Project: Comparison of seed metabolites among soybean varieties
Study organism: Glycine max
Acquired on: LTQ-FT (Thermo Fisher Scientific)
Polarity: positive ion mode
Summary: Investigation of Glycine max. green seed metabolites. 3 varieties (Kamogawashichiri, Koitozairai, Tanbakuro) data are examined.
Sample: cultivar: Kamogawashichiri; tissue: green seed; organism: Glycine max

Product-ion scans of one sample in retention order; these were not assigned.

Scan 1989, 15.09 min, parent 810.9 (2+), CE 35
strong (>30%): 680.1 736.7
medium (5-30%): 665.9 666.6 681.0 722.3 723.0 728.2 737.6 788.2 793.3 1065.6 1066.7 1164.6 1165.5 1221.7 1222.7
weak (<5%): 794.1

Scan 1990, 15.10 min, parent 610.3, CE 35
strong (>30%): 397.2 448.3
medium (5-30%): 195.1 236.2 365.3 368.2 398.2 399.4 436.3 449.3 577.3 578.3
weak (<5%): 224.2 366.3 395.3 437.3 450.4 592.3

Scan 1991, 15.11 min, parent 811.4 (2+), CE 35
strong (>30%): 680.1 736.6
medium (5-30%): 666.2 681.0 681.6 722.7 737.5 787.9 788.7 793.5 1065.6 1164.6 1165.6 1221.6
weak (<5%): 667.0 727.7 994.6 1222.6

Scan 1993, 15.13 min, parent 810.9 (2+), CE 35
strong (>30%): 680.1 736.6
medium (5-30%): 666.0 666.7 681.1 722.7 737.5 788.2 793.5 1065.5 1164.6 1165.6 1221.6 1222.6
weak (<5%): 727.7 794.2 1066.6 1166.6

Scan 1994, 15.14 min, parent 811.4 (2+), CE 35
strong (>30%): 680.1 736.6
medium (5-30%): 666.1 681.1 722.6 737.7 788.2 793.2 1065.5 1164.6 1165.6 1221.7 1222.6
weak (<5%): 727.6 789.4 794.0 994.5 1166.7

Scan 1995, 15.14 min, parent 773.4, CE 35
strong (>30%): 373.3
medium (5-30%): 226.0 356.4 374.4 474.3 753.6 755.4
weak (<5%): 240.4 258.2 259.1 407.5 502.8 608.6 626.5 638.0 731.4 737.5 756.5

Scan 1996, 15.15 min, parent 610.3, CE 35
strong (>30%): 397.2 448.3
medium (5-30%): 195.2 236.3 365.3 368.3 398.3 436.2 449.3 577.4 578.4
weak (<5%): 224.2 336.3 348.3 366.3 399.4 450.4 591.2

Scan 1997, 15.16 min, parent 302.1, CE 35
strong (>30%): 173.1 284.2
medium (5-30%): 156.1 174.1 285.3

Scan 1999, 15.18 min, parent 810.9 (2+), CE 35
strong (>30%): 680.1 736.6
medium (5-30%): 665.8 666.5 681.1 722.7 727.7 737.6 788.1 792.9 994.5 1065.6 1164.6 1165.7 1221.6 1222.6
weak (<5%): 789.1 1066.5

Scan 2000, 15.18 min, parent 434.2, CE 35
strong (>30%): 128.0
medium (5-30%): 129.2
weak (<5%): 287.4 396.9 414.9

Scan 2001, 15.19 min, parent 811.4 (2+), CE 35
strong (>30%): 680.1 736.7
medium (5-30%): 665.9 666.5 681.0 722.7 737.4 738.1 787.9 788.6 793.7 1065.6 1164.6 1165.6 1166.7 1221.7 1222.7
weak (<5%): 727.7

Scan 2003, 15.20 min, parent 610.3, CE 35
strong (>30%): 397.3 448.2
medium (5-30%): 195.2 236.2 365.3 368.2 398.3 436.2 449.3 577.3 578.4
weak (<5%): 336.2 366.3 395.3 399.3 434.2 450.4 592.4

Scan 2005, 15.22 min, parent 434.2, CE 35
strong (>30%): 128.1
medium (5-30%): 129.1
weak (<5%): 416.4

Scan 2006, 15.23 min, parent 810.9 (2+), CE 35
strong (>30%): 680.1 736.6
medium (5-30%): 666.1 681.1 722.8 728.0 737.6 788.1 793.2 1065.6 1164.6 1165.6 1221.6 1222.6
weak (<5%): 671.3 994.6 1166.6 1223.8

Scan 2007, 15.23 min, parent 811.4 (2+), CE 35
strong (>30%): 679.8 680.6 736.6
medium (5-30%): 665.9 666.7 681.5 722.7 737.6 788.2 994.6 1065.6 1066.6 1164.6 1165.6 1221.6
weak (<5%): 723.5 793.2 1166.7

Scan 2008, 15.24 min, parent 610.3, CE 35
strong (>30%): 397.2 448.3
medium (5-30%): 195.2 236.2 365.3 366.2 368.3 398.3 436.2 449.2 577.3 578.4
weak (<5%): 174.2 395.3 399.3 413.4 437.3 450.2

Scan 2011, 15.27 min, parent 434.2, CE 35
strong (>30%): 128.1
medium (5-30%): 129.1
weak (<5%): 414.9 416.1 425.4

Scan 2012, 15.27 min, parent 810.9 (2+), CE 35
strong (>30%): 680.1 736.6
medium (5-30%): 665.8 666.5 681.1 722.6 723.5 737.6 788.3 793.1 1065.5 1164.6 1165.6 1166.6 1221.7
weak (<5%): 728.1 1066.4 1222.6

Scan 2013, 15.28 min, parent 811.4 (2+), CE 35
strong (>30%): 679.9 680.6 736.3 737.1
medium (5-30%): 666.2 722.7 723.4 738.0 787.8 788.4 789.2 794.2 1065.6 1066.7 1164.6 1165.7 1221.6 1222.7

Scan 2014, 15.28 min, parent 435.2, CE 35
strong (>30%): 128.1
medium (5-30%): 129.2

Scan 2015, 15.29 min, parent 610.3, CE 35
strong (>30%): 397.2 448.3
medium (5-30%): 195.1 236.3 365.2 368.1 396.5 398.3 436.1 449.3 577.3 578.3
weak (<5%): 174.1 366.3 395.3 399.3 434.3 450.4

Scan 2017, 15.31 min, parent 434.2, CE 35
strong (>30%): 128.1
weak (<5%): 129.2

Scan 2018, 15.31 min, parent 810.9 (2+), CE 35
strong (>30%): 680.1 736.6
medium (5-30%): 666.1 681.1 722.7 727.8 737.6 788.1 789.1 793.7 994.5 1065.5 1066.5 1164.6 1165.6 1166.6 1221.7 1222.7

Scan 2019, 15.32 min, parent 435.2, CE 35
strong (>30%): 128.1
medium (5-30%): 129.1
weak (<5%): 416.1

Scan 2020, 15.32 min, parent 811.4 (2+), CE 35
strong (>30%): 679.8 680.5 736.4 737.1
medium (5-30%): 666.1 722.7 738.2 788.1 789.1 792.9 793.7 994.6 1065.5 1164.6 1165.6 1166.8 1221.7 1222.7

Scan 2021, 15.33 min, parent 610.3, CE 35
strong (>30%): 397.3 448.3
medium (5-30%): 195.1 236.2 365.2 366.3 368.3 396.4 398.3 436.3 449.4 577.3 578.3
weak (<5%): 174.2 395.4 399.3 437.2 450.3

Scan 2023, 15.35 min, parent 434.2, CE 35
strong (>30%): 128.2
weak (<5%): 129.2

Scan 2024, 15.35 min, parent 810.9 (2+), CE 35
strong (>30%): 680.1 736.6
medium (5-30%): 666.2 681.1 722.5 723.2 727.8 737.5 788.1 789.0 793.8 994.5 1065.6 1066.6 1164.6 1165.5 1221.6
weak (<5%): 1222.6

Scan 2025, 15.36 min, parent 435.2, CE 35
strong (>30%): 128.1
medium (5-30%): 129.2
weak (<5%): 287.2 416.3

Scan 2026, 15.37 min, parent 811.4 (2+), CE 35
strong (>30%): 680.1 736.7
medium (5-30%): 666.1 681.1 722.7 727.7 737.6 788.1 789.1 793.6 994.5 1065.5 1066.6 1164.6 1165.7 1221.5 1222.6
weak (<5%): 1166.7

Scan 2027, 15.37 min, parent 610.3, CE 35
strong (>30%): 397.3 448.3
medium (5-30%): 195.1 236.2 365.2 366.2 368.3 396.4 398.3 436.2 449.3 577.3 578.3
weak (<5%): 381.3 395.3 434.4 450.4 592.4

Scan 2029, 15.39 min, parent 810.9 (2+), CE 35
strong (>30%): 680.1 736.6
medium (5-30%): 666.1 681.1 722.4 723.2 727.8 737.5 788.2 793.3 994.4 1065.6 1164.6 1165.6 1221.6 1222.6
weak (<5%): 667.1 1166.6

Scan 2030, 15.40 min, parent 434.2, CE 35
strong (>30%): 128.1
medium (5-30%): 129.2
weak (<5%): 127.2 184.1 203.1 247.2 272.2 287.2 323.3 402.3 414.6 415.4 416.4 420.2 423.8

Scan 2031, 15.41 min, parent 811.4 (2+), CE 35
strong (>30%): 680.1 736.7
medium (5-30%): 665.8 666.5 681.0 722.6 737.6 788.1 789.1 793.3 1066.6 1164.5 1165.5 1221.6 1222.5
weak (<5%): 727.8 794.3 1065.5

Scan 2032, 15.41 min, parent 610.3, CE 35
strong (>30%): 397.3 448.3 577.3
medium (5-30%): 195.1 236.3 365.3 366.3 368.2 396.6 398.3 434.3 436.3 449.3 578.3
weak (<5%): 380.2 437.2 450.3 591.4

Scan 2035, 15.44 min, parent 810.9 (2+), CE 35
strong (>30%): 666.1 680.1 736.4 737.1
medium (5-30%): 681.0 722.4 723.2 738.0 788.2 789.1 794.0 1065.5 1066.5 1164.6 1165.6 1166.6 1221.6 1222.7

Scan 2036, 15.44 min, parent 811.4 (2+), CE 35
strong (>30%): 679.8 680.6 736.6
medium (5-30%): 666.1 681.5 722.4 723.0 727.7 737.6 788.2 793.2 1065.4 1066.5 1164.6 1165.6 1221.7 1222.7
weak (<5%): 994.6

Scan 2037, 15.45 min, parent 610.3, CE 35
strong (>30%): 397.2 448.2
medium (5-30%): 195.2 236.3 365.2 368.3 398.2 436.2 449.2 577.3 578.3
weak (<5%): 174.1 336.2 395.3 399.3 434.3 437.2 450.2

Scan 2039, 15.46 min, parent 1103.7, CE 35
strong (>30%): 665.3 666.4 1043.5
medium (5-30%): 339.3 485.3 486.4 607.4 647.3 648.4 667.4 834.4 892.4 893.5 1044.5 1083.6 1084.6
weak (<5%): 504.1 1085.9

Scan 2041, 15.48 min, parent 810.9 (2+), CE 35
strong (>30%): 680.1 736.6
medium (5-30%): 666.1 681.1 722.7 737.6 788.2 793.2 994.5 1065.5 1164.6 1165.6 1166.7 1221.6 1222.6
weak (<5%): 723.6 728.2 1066.6

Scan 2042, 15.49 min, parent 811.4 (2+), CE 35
strong (>30%): 680.1 736.7
medium (5-30%): 666.2 667.0 680.9 681.6 722.7 727.7 737.6 788.1 1065.5 1164.6 1165.6 1221.7 1222.6
weak (<5%): 793.6 794.6 1166.6

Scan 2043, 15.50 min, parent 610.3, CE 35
strong (>30%): 397.2 448.3
medium (5-30%): 195.2 236.1 365.3 368.3 398.3 436.3 449.3 577.3 578.4
weak (<5%): 174.2 366.3 369.3 395.3 434.2 450.3 592.4

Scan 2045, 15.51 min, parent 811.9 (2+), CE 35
strong (>30%): 680.6 736.6
medium (5-30%): 665.9 666.6 679.8 722.7 737.6 787.9 788.6 793.3 1065.5 1164.5 1165.6 1221.7
weak (<5%): 728.1 794.3 994.5 1066.5

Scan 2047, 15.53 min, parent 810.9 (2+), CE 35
strong (>30%): 680.1 736.3 737.1 788.1 1164.6
medium (5-30%): 666.0 666.9 681.0 722.7 727.7 793.2 794.1 1065.5 1066.7 1165.6 1166.5 1221.5 1222.6

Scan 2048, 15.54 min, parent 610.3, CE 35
strong (>30%): 397.3 448.3
medium (5-30%): 195.1 236.1 365.1 368.2 398.3 436.2 449.3 450.4 577.3 578.3
weak (<5%): 174.2 366.2 369.3 395.4 437.4 592.4

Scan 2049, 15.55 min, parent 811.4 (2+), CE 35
strong (>30%): 680.1 736.4 737.2
medium (5-30%): 666.1 681.2 722.4 723.1 727.6 728.5 788.2 789.1 792.8 793.6 1065.6 1066.5 1164.6 1165.6 1221.7

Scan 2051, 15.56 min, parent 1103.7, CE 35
strong (>30%): 665.4 666.4
medium (5-30%): 339.2 485.4 486.5 607.4 647.4 648.3 667.4 834.5 892.5 893.5 1043.4 1044.5 1045.6 1083.7 1085.0
weak (<5%): 891.5

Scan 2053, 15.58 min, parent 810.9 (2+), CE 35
strong (>30%): 680.1 736.6
medium (5-30%): 665.8 666.6 681.1 722.6 727.8 737.6 787.9 788.6 994.6 1065.5 1066.4 1164.6 1165.7 1166.7 1221.6 1222.7

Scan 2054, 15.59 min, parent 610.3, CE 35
strong (>30%): 397.3 448.3
medium (5-30%): 195.2 236.2 365.3 368.4 396.5 398.3 436.2 449.3 577.3 578.4
weak (<5%): 174.2 366.4 395.3 399.4 450.3 592.2

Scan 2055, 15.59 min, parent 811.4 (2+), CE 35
strong (>30%): 680.1 736.7
medium (5-30%): 666.1 681.0 722.6 727.8 737.6 788.2 1065.5 1164.6 1165.5 1221.6 1222.6
weak (<5%): 714.6 794.2 994.6 1066.5 1166.7

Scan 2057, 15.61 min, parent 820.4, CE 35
strong (>30%): 345.3 346.2 459.3 558.2 680.2 688.4 736.8 744.8 786.4 787.0 796.2 803.4
medium (5-30%): 262.9 327.3 472.2 476.3 709.1 801.8

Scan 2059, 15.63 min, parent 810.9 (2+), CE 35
strong (>30%): 680.1 736.4 737.1
medium (5-30%): 666.1 681.2 722.6 723.7 727.6 788.1 792.9 793.7 994.5 1065.5 1066.5 1164.6 1165.6 1221.6 1222.7

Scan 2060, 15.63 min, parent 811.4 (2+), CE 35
strong (>30%): 680.2 736.7
medium (5-30%): 666.2 681.1 722.6 737.6 788.1 793.2 1065.5 1164.5 1165.6 1221.6 1222.6
weak (<5%): 727.5 789.1 1066.6 1166.6 1223.7

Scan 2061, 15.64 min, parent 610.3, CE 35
strong (>30%): 397.3 398.3 448.3 577.4
medium (5-30%): 195.1 236.4 365.2 366.3 368.2 396.6 436.2 449.3 450.3 578.5
weak (<5%): 235.7 336.3 434.3 437.2

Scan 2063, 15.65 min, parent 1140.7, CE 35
strong (>30%): 1081.7 1082.7 1121.7
medium (5-30%): 880.6 1010.8 1053.7 1083.6 1084.8 1122.7 1123.8 1124.7
weak (<5%): 898.5 914.7 1011.6 1012.5 1054.8 1095.2 1112.6

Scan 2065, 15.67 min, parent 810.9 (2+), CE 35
strong (>30%): 680.1 736.6
medium (5-30%): 665.9 666.7 681.0 722.6 727.7 737.6 787.9 788.7 793.6 1065.6 1164.6 1165.5 1221.6 1222.6
weak (<5%): 723.5 728.6

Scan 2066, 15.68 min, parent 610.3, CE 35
strong (>30%): 397.3 448.3 449.3
medium (5-30%): 195.2 236.2 365.3 368.2 396.6 398.2 434.2 436.3 577.3 578.4
weak (<5%): 366.3 395.5 437.3 450.4 592.4

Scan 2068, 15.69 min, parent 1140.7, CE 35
strong (>30%): 1081.7 1082.7 1121.7
medium (5-30%): 1010.5 1081.1 1083.8 1122.6 1123.6
weak (<5%): 880.6 1012.6 1028.5 1053.7 1054.7 1055.6 1084.6 1111.7 1112.7 1124.8

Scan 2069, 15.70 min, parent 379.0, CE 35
strong (>30%): 310.0
medium (5-30%): 311.1 312.0
weak (<5%): 360.9

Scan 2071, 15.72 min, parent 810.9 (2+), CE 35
strong (>30%): 680.1 736.6
medium (5-30%): 665.8 666.6 681.1 722.4 723.2 737.4 787.8 788.6 793.2 994.4 1065.6 1066.6 1164.5 1165.6 1221.6 1222.6
